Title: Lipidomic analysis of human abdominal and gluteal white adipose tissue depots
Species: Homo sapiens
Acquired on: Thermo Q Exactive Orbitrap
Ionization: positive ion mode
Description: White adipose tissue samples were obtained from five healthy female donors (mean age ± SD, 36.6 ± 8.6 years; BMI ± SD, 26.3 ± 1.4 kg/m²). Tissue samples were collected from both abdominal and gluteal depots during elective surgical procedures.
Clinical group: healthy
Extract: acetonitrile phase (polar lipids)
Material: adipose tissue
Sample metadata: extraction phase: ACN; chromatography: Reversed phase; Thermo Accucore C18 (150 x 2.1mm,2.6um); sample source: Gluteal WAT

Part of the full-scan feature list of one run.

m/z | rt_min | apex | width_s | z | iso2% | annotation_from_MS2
316.212 | 0.76 | 1.3e8 | 8 | - | - |
485.359 | 0.76 | 7.2e7 | 8 | 1 | - | C26H49N2O6+
300.199 | 0.76 | 3.0e7 | 8 | 2 | - |
441.333 | 0.76 | 1.3e7 | 10 | 1 | - | C24H45N2O5+
302.197 | 0.76 | 1.2e7 | 8 | - | - |
346.223 | 0.76 | 1.1e7 | 8 | - | - | C17H32NO6+
265.197 | 0.76 | 1.0e7 | 8 | 2 | - |
427.245 | 0.76 | 9.6e6 | 8 | - | - |
322.212 | 0.76 | 5.3e6 | 8 | - | - |
585.375 | 0.76 | 4.6e6 | 8 | - | - |
529.386 | 0.76 | 4.4e6 | 8 | - | - |
601.397 | 0.76 | 3.1e6 | 10 | - | - |
293.191 | 0.76 | 2.3e6 | 8 | - | - |
315.204 | 0.76 | 2.2e6 | 8 | - | - |
629.402 | 0.76 | 2.1e6 | 8 | - | - |
288.217 | 0.76 | 1.5e6 | 8 | - | - |
541.349 | 0.76 | 1.5e6 | 8 | - | - |
476.308 | 0.76 | 7.2e5 | 8 | - | - |
374.254 | 0.76 | 6.0e5 | 8 | - | - |
257.163 | 0.80 | 1.6e8 | 8 | - | - |
491.337 | 0.80 | 6.9e7 | 8 | - | - |
272.186 | 0.80 | 5.1e7 | 10 | - | - | C14H26NO4+
273.137 | 0.80 | 3.2e7 | 8 | - | - |
261.131 | 0.80 | 3.9e6 | 16 | - | - |
527.370 | 0.80 | 2.1e6 | 10 | - | - | C28H51N2O7+
305.158 | 0.80 | 2.0e6 | 10 | - | - |
557.370 | 0.80 | 1.5e6 | 13 | - | - |
283.176 | 0.80 | 1.5e6 | 10 | - | - |
298.189 | 0.80 | 1.4e6 | 13 | - | - |
309.218 | 0.80 | 1.3e6 | 8 | - | - |
344.228 | 0.80 | 1.2e6 | 10 | - | - |
430.915 | 0.80 | 1.1e6 | 10 | 3 | - |
388.255 | 0.80 | 1.1e6 | 10 | - | - |
306.207 | 0.80 | 9.3e5 | 10 | - | - |
367.332 | 0.80 | 8.9e5 | 10 | 1 | - |
258.207 | 0.80 | 8.5e5 | 10 | - | - |
300.254 | 0.80 | 7.8e5 | 13 | - | - |
498.902 | 0.80 | 7.5e5 | 13 | - | - |
268.191 | 0.80 | 7.4e5 | 10 | - | - |
362.926 | 0.80 | 7.3e5 | 10 | - | - |
429.237 | 0.80 | 7.2e5 | 10 | - | - |
432.281 | 0.80 | 7.1e5 | 10 | - | - |
420.886 | 0.80 | 7.0e5 | 10 | - | - |
352.898 | 0.80 | 5.4e5 | 10 | - | - |
713.423 | 0.84 | 4.3e6 | 10 | 1 | 9 |
430.244 | 0.84 | 3.4e6 | 10 | 1 | - | C21H36NO8+
357.215 | 0.84 | 2.2e6 | 13 | 2 | - |
470.358 | 0.84 | 1.3e6 | 13 | - | - |
838.543 | 0.84 | 9.5e5 | 13 | - | - |
284.221 | 0.84 | 7.7e5 | 13 | - | - |
291.280 | 0.84 | 6.1e5 | 13 | - | - |
251.176 | 0.89 | 1.0e7 | 10 | 1 | - | Lidocaine-N-Oxide, C14H22N2O2 [M+H]+
262.219 | 0.89 | 4.2e6 | 8 | - | - |
261.223 | 0.89 | 1.2e6 | 10 | - | - |
406.296 | 0.89 | 1.1e6 | 8 | - | - | C24H40NO4+
273.168 | 0.89 | 9.9e5 | 13 | - | - |
393.252 | 0.89 | 8.9e5 | 10 | - | - |
290.269 | 0.93 | 2.2e7 | 8 | 1 | - | C16H36NO3+
268.225 | 0.93 | 1.5e6 | 8 | - | - |
494.348 | 0.93 | 1.3e6 | 11 | - | - |
424.306 | 0.93 | 1.1e6 | 16 | - | - | C24H42NO5+
251.186 | 0.93 | 9.2e5 | 18 | - | - |
299.111 | 0.93 | 7.4e5 | 8 | - | - |
996.602 | 0.93 | 7.2e5 | 21 | 1 | - |
312.252 | 0.93 | 6.2e5 | 11 | - | - |
306.264 | 0.93 | 5.5e5 | 13 | - | - |
290.250 | 0.97 | 8.8e6 | 11 | 1 | - |
441.789 | 0.97 | 8.0e6 | 19 | 2 | - |
498.805 | 0.97 | 4.2e6 | 19 | 2 | - |
419.776 | 0.97 | 3.1e6 | 26 | 2 | - |
289.254 | 0.97 | 1.9e6 | 11 | - | - |
362.759 | 0.97 | 1.5e6 | 26 | 2 | - |
478.354 | 0.97 | 1.4e6 | 11 | - | - | C28H48NO5+
882.569 | 0.97 | 1.2e6 | 26 | 1 | 18 |
261.110 | 0.97 | 1.1e6 | 8 | - | - |
720.444 | 0.97 | 1.0e6 | 11 | - | - |
434.781 | 0.97 | 8.5e5 | 26 | 2 | - |
294.861 | 0.97 | 7.4e5 | 24 | 3 | - |
262.238 | 1.02 | 6.7e7 | 8 | 1 | 1 |
260.259 | 1.02 | 1.8e7 | 8 | - | - | C15H34NO2+
384.773 | 1.02 | 6.7e6 | 32 | 2 | - |
256.851 | 1.02 | 9.0e5 | 32 | 3 | - |
463.802 | 1.02 | 6.7e5 | 26 | 2 | - |
253.180 | 1.02 | 5.4e5 | 11 | - | - |
425.775 | 1.06 | 1.8e6 | 16 | 2 | - |
274.275 | 1.11 | 1.9e9 | 11 | 1 | 1 |
318.301 | 1.11 | 6.9e7 | 11 | 1 | - |
459.248 | 1.11 | 1.3e7 | 11 | 1 | - |
437.194 | 1.11 | 4.8e6 | 11 | - | - |
322.238 | 1.11 | 2.7e6 | 16 | - | - |
296.256 | 1.11 | 2.1e6 | 8 | - | - |
360.328 | 1.11 | 2.1e6 | 8 | - | - |
281.138 | 1.11 | 1.9e6 | 11 | - | - | C15H21O5+
256.264 | 1.11 | 1.7e6 | 11 | - | - |
391.354 | 1.11 | 1.5e6 | 11 | - | - |
300.271 | 1.11 | 1.4e6 | 11 | - | - |
850.543 | 1.11 | 1.3e6 | 16 | 1 | - |
362.308 | 1.11 | 7.7e5 | 11 | - | - |
491.797 | 1.11 | 7.5e5 | 11 | - | - |
322.253 | 1.11 | 5.7e5 | 11 | - | - |
